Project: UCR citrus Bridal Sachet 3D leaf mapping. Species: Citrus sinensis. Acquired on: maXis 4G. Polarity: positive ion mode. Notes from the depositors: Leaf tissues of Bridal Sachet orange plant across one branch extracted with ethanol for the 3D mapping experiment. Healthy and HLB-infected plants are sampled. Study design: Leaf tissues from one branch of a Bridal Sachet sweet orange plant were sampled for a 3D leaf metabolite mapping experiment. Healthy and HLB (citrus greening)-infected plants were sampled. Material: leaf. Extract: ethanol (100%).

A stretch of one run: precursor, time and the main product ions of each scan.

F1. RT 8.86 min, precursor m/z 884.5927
884.5906:100.0; 121.0663:22.8; 277.2172:22.5; 131.0709:19.9;
133.0865:18.2; 233.1863:16.9; 352.1824:15.6; 89.0604:14.7;
204.1478:11.4; 191.1104:10.7

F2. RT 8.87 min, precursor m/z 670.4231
670.4225:100.0; 199.0927:6.1; 419.2303:5.2; 262.1017:4.0;
666.4651:4.0; 615.1891:3.8; 234.1925:3.6; 668.4662:3.4;
331.1703:3.3; 263.1009:3.2

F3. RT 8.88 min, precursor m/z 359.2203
359.2159:100.0; 275.1638:16.5; 341.2120:14.0; 278.0829:12.2;
357.2915:11.8; 228.1301:9.3; 222.8662:7.2; 223.1345:6.1;
289.1430:6.1; 341.1362:6.1

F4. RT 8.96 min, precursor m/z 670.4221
670.4177:100.0; 171.0633:8.1; 331.1769:5.5; 435.2209:5.5;
666.4704:4.7; 667.4658:4.7; 235.1864:3.9; 431.2606:3.9;
361.1672:3.8; 216.1028:3.7

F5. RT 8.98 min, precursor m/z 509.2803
509.2827:100.0; 507.2961:14.6; 109.0955:9.5; 453.2394:9.5;
427.1244:8.4; 91.0528:7.7; 286.9494:7.7; 396.9428:7.7;
407.0677:7.7; 475.7767:7.4

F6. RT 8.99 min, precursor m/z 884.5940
884.5969:100.0; 867.5755:17.3; 233.1907:16.4; 177.1157:12.4;
613.2433:10.7; 277.2114:10.1; 165.0880:8.9; 245.1433:8.9;
147.0798:8.1; 304.2107:8.1

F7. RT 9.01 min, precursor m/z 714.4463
714.4493:100.0; 710.4878:6.7; 601.3290:5.7; 463.2496:5.3;
188.0678:4.7; 278.2260:3.8; 331.1696:3.8; 263.2080:3.6;
668.2048:3.6; 89.0629:3.5

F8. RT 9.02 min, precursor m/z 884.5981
884.5914:100.0; 233.1926:35.7; 278.2112:16.7; 253.0672:15.5;
133.0848:14.3; 269.1869:11.3; 177.1109:9.8; 523.4572:8.9;
441.2081:8.6; 507.3203:8.6

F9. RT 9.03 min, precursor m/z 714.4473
714.4504:100.0; 155.0687:7.3; 243.1205:6.5; 710.4839:5.3;
711.4955:5.3; 463.2495:4.4; 315.1745:4.3; 199.0930:4.2;
306.1284:3.7; 261.1239:3.6

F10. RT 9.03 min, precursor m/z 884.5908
884.5965:100.0; 233.1918:21.5; 277.2265:10.2; 177.1284:10.0;
540.2190:10.0; 133.0890:9.4; 175.0913:8.4; 430.1143:8.4;
793.4200:8.4; 313.2689:8.1

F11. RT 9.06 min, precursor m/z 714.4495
714.4480:100.0; 287.1451:6.5; 710.5111:5.0; 479.2431:4.5;
711.4914:4.4; 215.0883:3.9; 712.3960:3.9; 419.2209:3.8;
483.3477:3.8; 216.1045:3.7

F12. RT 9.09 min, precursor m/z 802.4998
802.4970:100.0; 798.5450:10.5; 799.5485:9.9; 729.4036:9.5;
551.3085:7.6; 488.3665:5.8; 272.1475:5.5; 463.2445:5.0;
243.0932:4.8; 547.1241:4.8

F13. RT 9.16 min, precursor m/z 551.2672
551.2661:100.0; 549.2491:27.4; 533.2470:9.2; 433.2006:6.1;
521.2598:5.4; 421.2099:5.3; 463.2104:4.8; 407.2278:3.5;
495.2791:3.2; 393.2043:3.0

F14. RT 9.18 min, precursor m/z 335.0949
335.0958:100.0; 226.0408:19.8; 228.0417:14.5; 227.0746:11.3;
226.0701:9.9; 224.0717:8.5; 84.9650:7.8; 292.9158:7.1;
153.1266:6.0; 229.0228:6.0

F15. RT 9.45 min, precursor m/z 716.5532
713.4441:100.0; 714.4470:47.5; 716.5490:27.4; 133.0865:3.6;
699.5214:3.1; 89.0624:2.3; 177.1126:2.2; 701.5249:2.0;
507.2722:1.9; 329.3065:1.9

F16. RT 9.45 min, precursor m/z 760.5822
757.4693:100.0; 758.4754:53.8; 760.5798:7.7; 757.3810:3.0;
287.1403:2.5; 685.3983:1.8; 232.0895:1.8; 347.1696:1.8;
271.1418:1.5; 727.2241:1.5

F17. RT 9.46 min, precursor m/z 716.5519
713.4453:100.0; 714.4467:30.9; 716.5493:23.4; 133.0864:7.0;
699.5256:4.2; 89.0624:2.7; 480.2524:2.6; 215.0870:2.3;
479.2551:2.3; 375.1915:2.1

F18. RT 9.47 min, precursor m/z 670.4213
670.4208:100.0; 655.5005:15.1; 133.0869:11.4; 89.0588:10.0;
221.1398:6.6; 243.1196:5.5; 285.2794:4.8; 177.1071:4.3;
459.2870:3.9; 667.4774:3.9

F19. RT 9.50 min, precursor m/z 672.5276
669.4191:100.0; 670.4227:40.9; 672.5257:28.6; 655.4983:7.6;
656.5007:3.9; 89.0590:2.9; 285.2793:2.6; 657.5066:1.7;
85.0996:1.6; 177.1136:1.5

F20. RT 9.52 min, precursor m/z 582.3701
582.3693:100.0; 567.4448:45.9; 133.0841:20.8; 568.4515:16.9;
177.1113:14.2; 89.0569:9.3; 285.2827:8.9; 331.1756:7.4;
579.4243:7.4; 241.2457:7.1

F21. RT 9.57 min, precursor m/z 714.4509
714.4495:100.0; 641.3511:5.9; 271.1503:4.2; 133.0882:4.1;
710.4951:4.1; 479.2277:3.7; 287.1492:3.6; 711.5029:3.5;
306.1297:3.4; 127.0347:3.4

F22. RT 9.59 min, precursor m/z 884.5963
884.5939:100.0; 233.1898:15.4; 147.0811:14.4; 245.0423:9.5;
137.0974:9.0; 135.0821:8.7; 165.0899:8.5; 518.8894:8.5;
332.0090:7.7; 121.0639:7.2

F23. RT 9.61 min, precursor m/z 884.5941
884.5863:100.0; 89.0580:20.1; 233.1869:14.3; 867.5668:13.7;
277.2095:11.3; 817.4698:11.0; 229.1515:10.4; 80.9507:9.8;
322.0392:9.1; 535.3246:9.1

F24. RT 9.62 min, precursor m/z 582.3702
582.3699:100.0; 171.0644:5.6; 155.0654:5.5; 579.4189:5.1;
331.1644:4.2; 567.4531:3.2; 315.1679:2.7; 509.2905:2.7;
149.0904:2.5; 246.1043:2.5

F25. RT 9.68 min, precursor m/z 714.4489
714.4480:100.0; 199.0906:4.5; 712.3416:4.1; 147.0784:3.1;
480.2463:3.1; 283.1980:2.9; 517.4186:2.9; 535.7226:2.9;
644.1857:2.8; 246.1104:2.7

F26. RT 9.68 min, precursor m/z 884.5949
884.5987:100.0; 233.1897:27.4; 150.0700:20.2; 89.0653:16.0;
135.0841:12.0; 277.2195:11.1; 147.0830:10.8; 259.2073:10.5;
867.5563:10.5; 149.0919:9.0

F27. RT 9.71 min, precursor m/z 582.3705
582.3729:100.0; 509.2643:10.4; 171.0652:5.1; 101.1040:3.9;
126.0213:3.7; 313.2024:3.7; 562.3810:3.6; 565.3203:3.6;
188.0819:3.4; 232.0930:3.3

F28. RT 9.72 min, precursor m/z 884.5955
884.5919:100.0; 233.1954:26.5; 133.0817:25.4; 277.2187:16.3;
868.5773:14.5; 234.1955:13.1; 589.6730:11.7; 185.0084:11.0;
89.0529:9.5; 287.1364:9.2

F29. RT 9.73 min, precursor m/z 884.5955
884.5974:100.0; 233.1856:23.5; 89.0595:17.6; 133.0836:14.6;
868.5730:10.8; 624.5563:9.6; 121.0652:9.0; 277.2107:9.0;
290.1396:8.0; 163.1153:6.8

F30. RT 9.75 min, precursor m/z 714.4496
714.4493:100.0; 710.4988:6.1; 375.2003:5.3; 711.4981:5.0;
463.2440:4.8; 479.2478:4.4; 271.1492:4.0; 419.2271:3.1;
712.5181:3.0; 89.0595:2.9

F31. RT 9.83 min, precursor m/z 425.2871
425.2914:100.0; 315.1701:14.8; 423.7503:8.4; 191.1045:7.5;
383.2713:6.6; 95.0170:6.4; 199.0949:6.4; 316.1874:6.4;
89.0637:6.2; 121.0621:6.2

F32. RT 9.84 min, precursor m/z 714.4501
714.4478:100.0; 641.3431:6.2; 710.5129:5.6; 243.1171:5.1;
89.0596:4.9; 463.2411:4.7; 359.2170:4.0; 711.5374:3.8;
710.4559:3.3; 349.8600:3.2

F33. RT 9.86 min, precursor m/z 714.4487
714.4494:100.0; 271.1518:5.8; 479.2500:5.1; 391.1891:4.6;
435.2192:4.0; 711.4914:3.9; 171.0632:3.8; 227.1273:3.7;
359.2101:3.6; 710.4800:3.6

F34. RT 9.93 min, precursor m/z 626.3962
626.3958:100.0; 375.1996:10.0; 199.0928:6.0; 553.2960:6.0;
623.4570:4.9; 287.1490:3.9; 218.0759:3.8; 624.4491:3.3;
232.1223:2.8; 183.0938:2.3

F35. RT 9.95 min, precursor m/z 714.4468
714.4507:100.0; 710.4913:12.1; 271.1532:8.4; 243.1181:5.6;
479.2499:5.3; 199.1050:4.7; 163.1148:3.3; 711.4943:3.2;
375.2016:3.0; 208.1493:2.9

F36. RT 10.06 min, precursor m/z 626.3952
626.3939:100.0; 623.2891:60.8; 624.2909:23.0; 551.2682:8.7;
550.2578:7.9; 531.2429:7.8; 489.2216:6.5; 605.2916:6.5;
461.1994:6.1; 375.1945:5.9

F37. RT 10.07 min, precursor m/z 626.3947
626.3975:100.0; 623.2873:42.6; 624.3016:24.0; 246.1105:5.9;
287.1454:5.2; 391.1902:5.1; 458.2416:5.1; 489.2227:4.9;
199.1087:4.7; 577.2404:4.7

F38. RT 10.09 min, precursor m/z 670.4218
670.4222:100.0; 666.4626:7.0; 667.4745:4.6; 319.2302:3.0;
322.2401:2.6; 347.1660:2.4; 665.1050:2.1; 532.1732:2.0;
650.4540:1.8; 155.0685:1.7

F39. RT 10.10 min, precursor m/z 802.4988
802.4999:100.0; 798.5479:23.7; 799.5519:11.3; 551.3202:8.9;
781.5286:8.1; 463.2463:6.9; 375.2044:6.6; 171.0618:6.1;
276.1254:5.8; 390.3299:5.3

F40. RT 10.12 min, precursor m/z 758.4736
758.4722:100.0; 755.5195:10.1; 754.5327:8.8; 756.5389:5.8;
231.0649:4.0; 756.3967:3.8; 232.0908:3.7; 91.0604:3.5;
525.2857:3.4; 756.4858:3.3

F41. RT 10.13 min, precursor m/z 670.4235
670.4203:100.0; 668.4809:4.7; 271.1540:4.5; 177.1112:3.9;
667.4856:3.9; 597.3189:3.4; 232.0978:3.3; 89.0607:3.2;
435.2261:3.1; 155.0714:3.0

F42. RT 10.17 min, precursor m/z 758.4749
758.4753:100.0; 755.5173:5.9; 89.0608:5.4; 218.0794:4.6;
754.5157:4.1; 243.1279:4.0; 419.2164:3.3; 536.4764:3.3;
199.0929:3.2; 271.1589:3.2

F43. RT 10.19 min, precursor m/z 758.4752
758.4757:100.0; 755.5241:5.6; 171.0652:4.9; 243.1177:4.4;
754.5283:4.3; 216.0970:3.8; 685.3766:3.7; 331.1785:2.8;
215.0179:2.7; 301.1505:2.7

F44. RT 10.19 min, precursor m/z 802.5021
802.5002:100.0; 798.5496:8.4; 375.1921:6.0; 262.1091:4.5;
257.1348:4.3; 551.2937:3.8; 781.5380:3.7; 113.1295:3.6;
463.2451:3.6; 347.1821:3.5

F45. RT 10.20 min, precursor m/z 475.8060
459.2814:100.0; 177.1126:80.3; 467.2878:71.6; 473.3477:55.1;
411.2250:50.4; 277.2148:48.8; 133.0829:45.7; 475.8019:44.9;
89.0596:36.2; 144.0733:32.3

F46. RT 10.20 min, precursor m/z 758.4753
758.4753:100.0; 133.0853:7.1; 755.5405:5.4; 754.5423:5.1;
754.5153:4.8; 755.5082:4.4; 419.2247:4.3; 227.1301:3.9;
260.2115:3.7; 507.2765:3.6

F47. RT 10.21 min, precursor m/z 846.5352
846.5276:100.0; 842.5798:34.3; 825.5442:14.5; 313.2719:11.5;
287.1450:10.8; 233.1881:10.3; 259.1283:10.3; 808.0125:9.5;
243.1152:8.8; 482.9877:8.8

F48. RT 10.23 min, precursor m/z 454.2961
451.2822:100.0; 133.0839:64.8; 389.2212:52.2; 445.7769:41.4;
389.7222:39.6; 117.0872:28.8; 80.0556:27.0; 314.8322:26.1;
98.9822:25.2; 239.1375:25.2

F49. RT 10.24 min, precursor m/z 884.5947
884.5975:100.0; 233.1844:12.5; 177.1116:10.1; 89.0604:9.2;
133.0854:8.9; 867.5730:8.9; 277.2183:7.7; 121.0645:6.7;
581.2064:6.7; 549.0281:5.1

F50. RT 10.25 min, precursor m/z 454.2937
165.0978:100.0; 452.2982:67.5; 326.2093:65.0; 276.1620:51.3;
210.1152:46.2; 239.1880:46.2; 407.2080:42.5; 333.0504:41.3;
89.0618:40.0; 389.7226:40.0

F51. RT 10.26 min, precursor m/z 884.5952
884.5912:100.0; 233.1902:16.7; 547.4374:11.4; 133.0863:9.2;
207.1346:8.5; 89.0600:8.4; 277.2141:8.0; 868.5812:7.8;
199.1321:7.7; 867.5593:5.8

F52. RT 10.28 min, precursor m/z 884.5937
884.5966:100.0; 233.1890:15.6; 277.2175:12.8; 133.0869:12.5;
89.0605:12.3; 131.0711:10.4; 547.4294:9.2; 149.0946:8.8;
150.0681:7.3; 301.1643:6.4

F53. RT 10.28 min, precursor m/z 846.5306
846.5284:100.0; 842.5729:23.9; 171.0655:8.2; 331.1703:6.3;
843.6034:5.4; 605.4854:5.2; 808.0143:5.0; 809.0271:4.8;
595.3242:4.6; 133.0850:3.9

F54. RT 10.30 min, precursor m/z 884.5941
884.5967:100.0; 149.0966:11.3; 233.1851:10.9; 209.1180:9.8;
147.0820:8.6; 277.2101:8.3; 867.5759:8.1; 133.0598:6.6;
277.1904:6.0; 89.0590:5.4

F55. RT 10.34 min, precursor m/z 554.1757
371.0996:100.0; 223.0622:81.6; 299.0604:67.1; 355.0699:58.1;
372.1041:49.0; 225.0471:47.5; 285.0097:36.5; 300.0582:31.3;
373.0954:29.3; 297.0757:25.0

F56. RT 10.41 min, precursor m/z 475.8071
133.0842:100.0; 277.2089:47.8; 467.3031:47.1; 282.1903:45.7;
121.0624:39.1; 465.3176:39.1; 89.0601:37.0; 210.1131:31.9;
464.8200:31.9; 408.7581:29.0

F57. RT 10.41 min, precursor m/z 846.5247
846.5329:100.0; 842.5717:22.8; 843.5693:13.6; 611.3109:9.9;
247.9330:8.4; 229.1107:8.1; 830.9603:7.7; 167.9406:6.1;
287.1474:6.1; 391.1935:6.1

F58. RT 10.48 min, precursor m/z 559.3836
559.3902:100.0; 133.0858:38.7; 89.0629:35.4; 177.1140:31.6;
277.2185:27.8; 234.1926:26.4; 211.1277:22.6; 447.2611:22.6;
233.1900:22.2; 165.0919:21.7

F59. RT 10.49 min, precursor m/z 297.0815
283.0302:100.0; 225.0426:55.5; 281.0504:23.6; 283.1777:20.6;
266.9952:18.1; 227.0182:15.4; 191.0003:9.6; 248.9904:9.4;
241.9701:8.7; 91.0573:8.5

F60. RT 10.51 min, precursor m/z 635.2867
635.2860:100.0; 575.2697:29.6; 576.2620:10.4; 447.2155:6.7;
475.2018:5.8; 459.1752:5.4; 433.2042:5.2; 519.1938:5.2;
607.2518:5.2; 446.2082:4.8

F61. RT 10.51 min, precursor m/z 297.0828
267.0027:100.0; 283.0247:51.4; 225.0355:35.2; 267.9947:31.4;
286.0350:28.6; 226.0447:24.8; 281.0420:23.8; 111.1105:21.9;
283.0643:21.9; 212.9927:20.9

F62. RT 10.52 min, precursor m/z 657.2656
657.2683:100.0; 135.1040:6.9; 207.0509:6.6; 313.8809:6.0;
362.1482:6.0; 262.9221:5.5; 609.2004:5.5; 252.1227:5.0;
115.0403:4.8; 225.2467:4.8

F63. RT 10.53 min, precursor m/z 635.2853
635.2874:100.0; 575.2687:21.3; 576.2623:11.5; 447.2144:9.1;
474.2073:6.2; 446.2090:5.1; 547.2415:4.5; 519.2316:4.3;
548.2900:3.9; 445.2094:3.8

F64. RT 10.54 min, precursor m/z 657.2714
657.2733:100.0; 639.5017:29.6; 177.1114:21.3; 654.3887:21.3;
89.0591:17.9; 640.5157:17.5; 529.3954:13.7; 85.1039:13.3;
155.1820:11.2; 228.0860:11.2

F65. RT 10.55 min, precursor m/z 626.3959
626.3928:100.0; 623.4506:8.7; 287.1473:5.6; 155.0739:4.8;
175.1343:2.7; 622.4427:2.7; 171.0578:2.6; 262.1030:2.5;
243.1211:2.4; 199.0732:2.4

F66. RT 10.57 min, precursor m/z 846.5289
846.5283:100.0; 419.2209:14.0; 842.5527:12.2; 313.2742:7.9;
567.2938:7.4; 479.2658:5.9; 524.2864:5.8; 517.1429:5.4;
435.2203:5.2; 713.4496:5.1

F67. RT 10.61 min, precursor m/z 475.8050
89.0614:100.0; 133.0839:70.9; 467.2970:59.7; 411.7246:58.1;
473.2570:50.8; 473.3223:47.6; 233.1897:46.0; 113.1335:42.7;
188.1024:35.5; 327.1901:34.7

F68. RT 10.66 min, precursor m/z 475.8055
89.0599:100.0; 459.2830:71.8; 411.2472:60.9; 133.0835:51.8;
464.8310:48.2; 276.1517:44.6; 90.0642:34.5; 113.1303:34.5;
166.0928:31.8; 348.1475:31.8

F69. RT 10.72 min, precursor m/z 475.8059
463.4025:100.0; 133.0874:73.4; 89.0630:59.9; 177.1098:36.7;
465.3172:30.5; 121.0622:26.6; 411.2277:26.6; 165.0905:26.0;
87.0436:23.2; 464.8267:23.2

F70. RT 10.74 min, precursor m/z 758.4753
758.4747:100.0; 507.2780:5.1; 754.5166:4.9; 127.0364:3.1;
755.5333:3.0; 755.4171:3.0; 391.2090:2.9; 246.1045:2.6;
755.3857:2.6; 288.1381:2.5

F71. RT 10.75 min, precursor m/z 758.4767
758.4731:100.0; 243.1218:4.0; 435.2141:3.7; 754.5192:3.4;
507.2885:2.9; 755.5001:2.8; 755.4407:2.6; 480.2540:2.2;
737.5050:2.2; 153.0920:2.1

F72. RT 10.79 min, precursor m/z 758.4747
758.4722:100.0; 754.5333:6.6; 755.5182:6.3; 685.3757:3.9;
243.1265:3.8; 507.2812:3.8; 216.0949:3.5; 199.0948:3.4;
150.0613:3.2; 185.0791:3.0

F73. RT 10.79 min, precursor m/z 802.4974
802.5016:100.0; 798.5472:12.3; 799.5554:7.3; 199.0976:4.2;
89.0565:3.6; 781.5215:3.6; 552.3040:3.3; 243.1195:3.1;
435.2195:3.1; 799.1057:3.1

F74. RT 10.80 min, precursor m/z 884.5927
884.5942:100.0; 233.1956:16.2; 121.0656:11.9; 867.5668:11.0;
868.5717:11.0; 277.2071:8.0; 89.0553:7.1; 798.7672:6.7;
820.2176:6.7; 179.0649:6.5

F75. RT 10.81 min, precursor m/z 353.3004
353.3036:100.0; 331.3061:22.3; 121.0658:12.9; 227.1219:11.9;
135.0794:8.0; 131.0882:7.3; 77.0072:5.9; 89.0615:5.4;
290.9210:5.4; 147.0833:4.4

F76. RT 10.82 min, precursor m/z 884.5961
884.5902:100.0; 233.1892:21.4; 277.2157:18.6; 133.0853:14.7;
150.0648:12.0; 533.3857:9.8; 209.1212:9.4; 867.5820:9.0;
89.0623:8.0; 879.1236:7.6

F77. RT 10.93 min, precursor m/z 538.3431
538.3433:100.0; 188.0670:4.8; 287.1590:3.1; 535.3892:2.8;
530.8473:2.6; 199.0931:2.4; 127.0451:2.2; 188.1151:2.2;
474.8016:2.1; 536.3796:2.1

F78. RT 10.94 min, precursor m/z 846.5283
846.5268:100.0; 523.2630:8.0; 233.1877:7.6; 843.5620:7.1;
842.5795:6.9; 567.3129:6.5; 348.1741:5.6; 243.1206:5.4;
713.4249:4.5; 239.2520:4.3

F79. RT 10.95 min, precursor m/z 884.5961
884.5982:100.0; 89.0611:14.3; 869.5797:13.7; 233.1927:11.1;
177.1100:10.0; 173.0929:7.9; 868.5860:7.6; 133.0853:7.5;
243.1188:6.2; 433.2743:6.2

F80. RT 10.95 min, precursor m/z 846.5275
846.5360:100.0; 842.5675:26.9; 843.5922:10.1; 315.1754:9.6;
243.1218:8.8; 234.1877:8.1; 507.2772:7.4; 259.1124:7.2;
216.0926:7.0; 567.3010:6.4

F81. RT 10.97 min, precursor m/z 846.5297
846.5270:100.0; 842.5767:18.5; 246.1049:8.0; 808.0223:7.2;
271.1539:5.9; 843.5721:5.3; 713.4786:5.1; 332.1774:4.7;
262.0881:4.6; 532.0768:4.4

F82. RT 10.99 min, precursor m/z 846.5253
846.5229:100.0; 842.5695:12.5; 243.1174:6.4; 135.0788:5.4;
843.5361:5.3; 808.0087:5.1; 435.2212:4.3; 774.4363:4.1;
825.5442:3.9; 178.1139:3.8

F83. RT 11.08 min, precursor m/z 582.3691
582.3694:100.0; 579.4219:3.7; 243.1234:3.2; 287.1437:3.1;
271.1500:2.7; 510.2961:2.6; 579.3655:2.4; 171.0676:2.3;
215.0913:2.3; 579.2342:2.2

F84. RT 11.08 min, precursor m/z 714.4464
714.4487:100.0; 711.4887:6.7; 641.3458:6.7; 710.4940:4.8;
507.2860:4.2; 199.0911:4.1; 463.2512:3.3; 156.0732:3.1;
133.0881:2.9; 232.0898:2.8

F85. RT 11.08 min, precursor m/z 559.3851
559.3925:100.0; 133.0847:67.1; 277.2190:58.1; 177.1158:51.6;
313.2812:46.5; 447.2628:46.5; 233.1892:41.9; 89.0568:37.4;
521.3769:34.8; 253.1453:30.3

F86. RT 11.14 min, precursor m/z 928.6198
928.6238:100.0; 757.4691:41.6; 277.2191:22.4; 233.1943:21.7;
911.6224:15.3; 912.5836:14.6; 911.5927:13.5; 796.5264:12.8;
361.2547:12.1; 235.1515:11.4

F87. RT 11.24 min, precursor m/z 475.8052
133.0874:100.0; 188.1042:91.8; 89.0597:89.6; 459.2773:89.6;
166.0894:87.2; 411.2273:82.6; 411.7376:81.4; 233.1909:76.8;
304.1978:73.2; 277.2264:69.8

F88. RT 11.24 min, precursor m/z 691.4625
691.4715:100.0; 89.0614:87.6; 233.1911:62.9; 221.1358:56.8;
277.2162:54.3; 133.0856:53.1; 117.0886:48.1; 625.4008:45.7;
278.1748:39.5; 277.2403:38.3

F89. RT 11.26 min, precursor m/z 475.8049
277.2130:100.0; 459.2734:97.8; 89.0599:91.3; 411.2313:87.0;
233.1914:79.3; 409.2493:79.3; 121.0641:73.9; 133.0758:73.9;
166.0927:56.5; 177.1089:56.5

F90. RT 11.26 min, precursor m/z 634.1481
634.1518:100.0; 300.0667:12.7; 223.0616:9.7; 374.0957:8.8;
356.0659:8.7; 373.0987:8.3; 301.0565:7.7; 225.0453:6.6;
167.0532:6.1; 357.0640:5.8

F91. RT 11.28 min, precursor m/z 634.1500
634.1508:100.0; 357.0676:16.3; 227.0475:14.7; 300.0615:14.7;
225.0470:13.4; 225.0709:12.1; 301.0565:11.5; 368.7068:11.5;
359.0651:10.9; 448.1311:10.5

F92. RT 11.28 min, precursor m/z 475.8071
133.0836:100.0; 233.1918:84.8; 113.1352:75.9; 411.2231:73.4;
277.2222:72.2; 361.2083:59.5; 221.1391:55.7; 177.1131:54.4;
337.1896:50.6; 465.3071:45.6

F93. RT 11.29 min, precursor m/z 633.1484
633.1494:100.0; 373.0958:27.3; 224.0637:21.6; 357.0616:19.4;
300.0589:17.6; 374.1026:17.2; 437.2601:16.3; 447.1084:15.0;
538.8189:14.5; 599.3983:14.5

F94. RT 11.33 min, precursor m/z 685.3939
685.3983:100.0; 683.3997:20.0; 604.7435:8.8; 581.7444:7.3;
321.2239:6.8; 491.3509:6.8; 510.8045:6.5; 612.3270:6.5;
263.2379:6.0; 569.3872:6.0

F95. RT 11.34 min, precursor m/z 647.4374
647.4414:100.0; 133.0860:41.2; 277.2172:32.3; 278.2191:32.0;
89.0593:22.7; 177.1114:22.0; 644.3582:21.4; 644.3911:19.2;
535.3212:16.9; 309.1857:15.6

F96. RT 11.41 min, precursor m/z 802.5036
802.5045:100.0; 798.5491:19.5; 287.1522:7.5; 313.2692:5.2;
799.5411:5.1; 729.3958:3.8; 551.2982:3.7; 375.2047:3.3;
262.0981:3.2; 218.0810:2.9

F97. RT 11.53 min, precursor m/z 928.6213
928.6166:100.0; 89.0614:37.3; 233.1858:28.7; 757.4724:21.0;
911.5837:15.1; 121.0635:14.2; 683.3803:11.2; 413.2755:10.9;
115.0700:10.4; 150.0680:10.1

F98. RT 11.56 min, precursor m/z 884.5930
884.5934:100.0; 233.1866:19.1; 133.0849:16.9; 713.4431:13.1;
867.5804:10.2; 121.0751:7.2; 277.2150:6.3; 868.5765:5.7;
151.0672:5.4; 234.1943:5.4

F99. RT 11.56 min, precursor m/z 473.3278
359.2086:100.0; 133.0867:65.1; 471.3267:53.6; 417.2561:50.0;
249.0702:48.4; 233.1882:42.5; 165.0908:40.5; 361.1918:38.1;
305.1281:34.1; 89.0586:33.3

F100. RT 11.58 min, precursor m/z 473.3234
361.1902:100.0; 471.3271:84.6; 473.3195:62.9; 133.0874:58.7;
305.1260:55.2; 417.2603:45.1; 249.0681:39.2; 177.1142:38.1;
121.0625:26.6; 459.2878:23.8
